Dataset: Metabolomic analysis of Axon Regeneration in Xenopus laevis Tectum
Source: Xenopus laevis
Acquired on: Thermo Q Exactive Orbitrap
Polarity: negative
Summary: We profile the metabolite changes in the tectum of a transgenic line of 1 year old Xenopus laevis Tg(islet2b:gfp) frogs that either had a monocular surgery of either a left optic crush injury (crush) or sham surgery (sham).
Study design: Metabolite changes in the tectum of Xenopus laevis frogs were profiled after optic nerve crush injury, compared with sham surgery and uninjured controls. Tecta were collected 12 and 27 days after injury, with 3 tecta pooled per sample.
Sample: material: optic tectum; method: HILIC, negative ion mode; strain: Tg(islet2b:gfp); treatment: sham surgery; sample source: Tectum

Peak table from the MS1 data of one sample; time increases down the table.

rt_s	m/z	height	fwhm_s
221	189.931	1.4e4	7
221	172.091	9.4e3	19
221	191.855	5.0e3	6
221	146.965	4.3e3	30
221	188.933	4.1e3	8
221	159.869	2.7e3	9
221	264.136	2.5e3	19
221	181.837	1.9e3	13
221	362.970	1.9e3	19
221	87.725	1.7e3	22
222	84.989	8.6e3	6
222	226.978	3.0e3	28
222	118.991	1.8e3	16
223	68.994	2.1e4	12
223	344.979	9.0e3	40
223	168.989	6.2e3	19
223	114.989	5.6e3	21
223	262.976	4.5e3	26
223	117.018	2.8e3	16
223	236.081	2.7e3	15
223	789.586	2.3e3	16
223	178.904	1.6e3	16
223	993.546	1.3e3	7
224	148.007	3.3e4	17
224	128.959	3.1e4	5
224	257.819	3.1e4	8
224	180.972	2.7e4	6
224	138.859	2.7e4	17
224	180.899	2.1e4	6
224	231.932	2.0e4	10
224	165.000	2.0e4	34
224	257.053	1.9e4	16
224	158.846	1.8e4	8
224	196.811	1.6e4	12
224	248.961	1.5e4	9
224	421.227	1.5e4	14
224	146.938	1.2e4	4
224	268.076	1.1e4	9
224	157.872	1.0e4	9
224	129.975	9.6e3	7
224	300.097	9.1e3	12
224	178.815	8.5e3	4
224	316.948	8.3e3	10
224	219.855	7.6e3	8
224	260.141	7.6e3	18
224	139.001	7.3e3	13
224	156.056	7.3e3	13
224	176.817	6.9e3	4
224	235.926	6.8e3	15
224	277.131	6.2e3	17
224	246.125	5.9e3	21
224	263.115	5.7e3	17
224	126.935	5.7e3	10
224	196.947	5.5e3	20
224	142.896	5.3e3	15
224	294.982	5.1e3	18
224	249.099	5.1e3	16
224	249.942	5.0e3	5
224	155.970	4.9e3	5
224	524.279	4.9e3	5
224	259.963	4.8e3	10
224	267.953	4.7e3	9
224	241.758	4.5e3	14
224	321.103	4.3e3	16
224	182.022	4.1e3	4
224	126.880	3.9e3	10
224	293.089	3.6e3	12
224	182.988	3.3e3	28
224	119.946	3.0e3	8
224	115.003	3.0e3	15
224	140.985	2.8e3	25
224	225.897	2.7e3	7
224	207.918	2.6e3	9
224	181.899	2.5e3	13
224	171.870	2.5e3	8
224	238.932	2.4e3	21
224	293.176	2.3e3	23
224	170.944	2.3e3	22
224	258.819	2.3e3	7
224	174.864	2.2e3	6
224	281.969	2.2e3	8
224	259.001	2.1e3	6
224	192.051	2.1e3	10
224	265.148	2.0e3	9
224	161.875	1.9e3	10
224	253.827	1.9e3	10
224	265.851	1.9e3	8
224	300.031	1.9e3	3
224	157.862	1.8e3	7
224	179.841	1.7e3	9
224	272.062	1.6e3	17
224	126.904	1.6e3	12
224	182.899	1.5e3	7
224	287.152	1.5e3	9
224	400.910	1.4e3	9
224	339.200	1.4e3	19
224	635.757	1.1e3	7
225	94.980	2.9e4	5
225	105.018	2.8e4	3
225	118.014	5.5e3	7
225	130.956	5.2e3	4
225	88.003	4.1e3	9
225	181.036	3.7e3	6
225	87.729	2.7e3	23
225	119.993	2.4e3	18
225	789.540	2.3e3	20
225	194.924	1.7e3	18
226	789.555	1.4e3	16
226	112.996	1.3e3	32
227	230.007	1.9e3	22
228	112.982	6.7e3	5
228	87.730	2.4e3	5
228	175.980	1.4e3	7
229	91.026	3.0e3	8
231	200.119	2.8e4	24
231	173.084	1.3e4	5
231	172.091	9.7e3	15
231	159.994	4.0e3	30
231	368.084	2.5e3	38
231	329.132	2.4e3	34
231	337.082	2.0e3	23
231	346.187	1.9e3	15
231	158.870	1.7e3	9
231	87.727	1.6e3	15
231	139.896	1.4e3	5
232	352.073	3.0e4	4
232	68.994	2.0e4	9
232	148.952	6.6e3	9
232	179.980	3.4e3	10
232	245.989	1.8e3	32
233	167.836	2.8e3	7
234	118.991	1.2e3	23
235	128.959	3.4e4	4
235	180.899	2.2e4	7
235	102.956	8.6e3	4
235	194.988	8.6e3	24
235	204.944	8.2e3	4
235	155.970	5.5e3	9
235	172.082	5.4e3	10
235	284.081	5.0e3	9
235	144.894	3.8e3	27
235	332.922	3.5e3	6
235	138.005	3.4e3	20
235	219.090	3.3e3	16
235	267.074	2.7e3	12
235	107.985	2.3e3	14
235	194.915	1.9e3	7
235	384.161	1.8e3	9
237	168.989	5.7e3	17
237	288.088	2.6e3	9
237	98.948	1.3e3	17
238	172.091	9.6e3	15
238	157.870	5.7e3	16
238	118.004	5.2e3	17
238	270.065	4.5e3	16
238	164.899	2.4e3	10
238	180.989	2.3e3	20
238	433.236	1.8e3	8
239	158.846	2.7e4	12
239	180.972	1.6e4	4
239	156.056	4.8e3	4
239	408.179	2.4e3	5
239	789.568	2.4e3	6
239	312.973	2.1e3	27
239	220.100	1.5e3	8
240	191.855	1.4e4	5
240	146.938	1.1e4	5
240	216.877	3.3e3	9
240	257.047	2.2e3	30
240	215.800	2.0e3	12
240	362.970	1.8e3	14
240	87.733	1.5e3	6
241	112.987	5.1e3	6
241	213.982	1.8e3	22
241	387.078	1.8e3	17
241	130.992	1.5e3	8
241	277.821	1.2e3	7
243	112.988	1.7e3	21
244	200.805	1.9e4	13
244	179.862	4.0e3	15
244	287.078	3.5e3	36
244	211.805	3.0e3	10
244	131.035	2.0e3	14
244	286.090	1.8e3	9
244	172.095	1.7e3	7
245	223.798	3.2e4	16
245	155.873	3.0e4	20
245	128.959	2.7e4	6
245	138.859	2.7e4	6
245	185.865	1.1e4	9
245	386.075	9.4e3	16
245	195.805	9.1e3	9
245	214.880	8.9e3	9
245	105.018	8.3e3	6
245	204.944	8.0e3	9
245	224.827	7.2e3	15
245	158.978	7.0e3	8
245	298.097	6.8e3	15
245	159.878	6.5e3	5
245	222.830	6.4e3	15
245	159.869	5.8e3	15
245	213.803	5.7e3	12
245	199.799	5.3e3	13
245	218.817	5.3e3	13
245	249.942	4.2e3	8
245	197.889	4.1e3	5
245	188.933	4.1e3	8
245	162.902	4.1e3	19
245	110.999	4.1e3	18
245	203.947	4.0e3	8
245	248.887	3.9e3	9
245	143.864	3.8e3	13
245	141.867	3.7e3	8
245	121.003	3.6e3	8
245	172.082	3.4e3	5
245	243.755	3.4e3	18
245	594.323	3.0e3	14
245	172.941	3.0e3	7
245	239.760	2.8e3	19
245	98.906	2.6e3	8
245	208.826	2.5e3	7
245	240.855	2.5e3	13
245	210.824	2.1e3	7
245	171.831	2.0e3	14
245	300.093	1.9e3	9
245	789.536	1.8e3	8
245	257.919	1.8e3	12
245	157.967	1.6e3	12
245	339.200	1.1e3	4
246	186.103	2.9e4	4
246	161.842	2.6e4	5
246	107.993	1.4e4	6
246	197.803	1.4e4	5
246	144.991	1.2e4	40
246	391.189	1.2e4	16
246	157.872	1.1e4	16
246	125.898	1.0e4	12
246	307.961	1.0e4	6
246	172.092	8.4e3	17
246	345.184	5.9e3	20
246	232.109	5.9e3	6
246	177.865	5.4e3	7
246	206.012	5.3e3	25
246	227.794	5.1e3	15
246	309.959	5.1e3	7
246	273.828	5.1e3	6
246	275.824	4.7e3	6
246	220.814	4.4e3	8
246	172.093	3.0e3	14
246	318.087	2.7e3	12
246	226.824	2.7e3	16
246	144.893	2.0e3	7
246	183.848	1.2e3	8
247	212.979	3.3e4	37
247	123.901	3.1e4	6
247	189.931	2.5e4	3
247	68.994	2.1e4	5
247	336.078	1.6e4	24
247	125.899	1.5e4	6
247	328.128	1.3e4	34
247	305.963	1.2e4	15
247	383.157	1.1e4	9
247	194.988	9.2e3	13
247	222.080	9.2e3	10
247	236.096	9.0e3	10
247	172.084	8.9e3	10
247	314.113	8.0e3	17
247	142.896	7.5e3	10
247	197.801	6.9e3	6
247	202.802	6.9e3	9
247	418.081	6.5e3	23
247	156.056	4.8e3	7
247	423.208	4.8e3	12
247	153.991	4.0e3	22
247	238.858	3.9e3	13
247	105.959	3.8e3	27
247	169.833	3.6e3	10
247	199.798	3.3e3	9
247	224.077	2.6e3	6
247	181.860	2.3e3	5
247	518.075	2.3e3	30
247	296.982	2.0e3	17
247	181.837	2.0e3	13
247	395.176	1.7e3	6
247	91.876	1.7e3	7
247	298.943	1.6e3	6
247	210.884	1.5e3	13
247	436.072	1.4e3	17
247	194.855	1.2e3	7
248	219.855	3.4e4	9
248	172.867	3.3e4	7
248	259.816	2.8e4	6
248	248.961	2.2e4	6
248	197.803	2.2e4	12
248	441.682	1.9e4	7
248	439.684	1.9e4	7
248	179.902	1.8e4	6
248	169.873	1.8e4	6
248	182.896	1.6e4	6
248	177.844	1.6e4	4
248	195.815	1.4e4	9
248	126.880	1.3e4	7
248	171.870	1.3e4	6
248	316.948	1.2e4	8
248	174.955	1.2e4	7
248	195.806	1.1e4	10
248	443.679	1.1e4	6
248	223.849	1.1e4	10
248	137.008	1.0e4	6
248	179.841	1.0e4	5
248	136.909	1.0e4	7
248	161.849	9.9e3	6
248	437.688	9.8e3	4
248	163.846	9.2e3	4
248	203.844	8.3e3	9
248	199.809	8.2e3	25
248	151.025	7.6e3	3
248	128.877	7.3e3	8
248	174.864	7.0e3	8
248	157.862	6.8e3	6
248	215.868	6.8e3	9
248	258.819	6.7e3	5
248	102.956	6.4e3	8
248	145.941	6.2e3	4
248	384.936	6.0e3	5
248	181.899	5.9e3	7
248	224.983	5.7e3	5
248	119.946	5.6e3	7
248	192.928	5.3e3	12
248	164.927	5.3e3	15
248	256.822	5.2e3	4
248	265.851	4.8e3	6
248	253.827	4.7e3	6
248	195.804	4.6e3	8
248	159.859	4.5e3	6
248	264.935	4.5e3	13
248	118.930	4.4e3	10
248	238.932	4.3e3	12
248	208.988	4.0e3	6
248	209.061	4.0e3	15
248	199.811	3.8e3	15
248	267.848	3.8e3	7
248	184.886	3.7e3	6
248	125.872	3.6e3	7
248	261.813	3.6e3	5
248	258.985	3.6e3	18
248	168.875	3.0e3	10
248	297.869	2.5e3	10
248	87.730	2.5e3	15
248	135.912	2.5e3	6
248	127.000	2.1e3	6
248	182.899	2.0e3	13
248	195.801	1.9e3	26
248	195.781	1.8e3	5
248	135.075	1.5e3	23
249	148.952	8.4e3	5
251	159.844	3.3e4	7
251	203.799	2.8e4	9
251	258.047	1.7e4	6
251	250.112	1.3e4	10
251	199.800	1.3e4	8
251	382.164	8.9e3	12
251	413.650	7.0e3	9
251	164.839	6.4e3	5
251	92.927	6.0e3	5
251	411.653	5.3e3	8
251	211.831	4.6e3	8
251	469.713	4.0e3	10
251	409.656	4.0e3	5
251	789.523	2.2e3	14
251	417.644	2.1e3	7
251	87.725	1.8e3	38
252	789.506	2.7e3	5
252	87.729	2.1e3	42
252	87.722	1.4e3	28
254	415.647	3.9e3	10
255	163.839	3.4e4	4
255	180.899	1.3e4	4
255	104.953	4.0e3	14
255	154.898	3.5e3	6
256	199.835	1.5e3	10
256	201.863	1.4e3	21
257	87.725	2.3e3	10
257	197.823	1.5e3	16
258	501.721	5.5e3	35
258	148.952	3.9e3	9
258	238.093	1.1e3	16
260	164.839	1.3e3	8
265	197.836	1.5e3	8
265	91.876	1.3e3	54
266	223.849	8.6e3	5
266	203.844	6.3e3	5
266	161.849	6.2e3	5
266	182.896	5.7e3	6
266	217.865	4.8e3	4
267	102.956	7.5e3	6
267	105.018	6.0e3	4
268	180.972	2.1e4	6
268	238.932	4.3e3	14
268	384.936	4.2e3	15
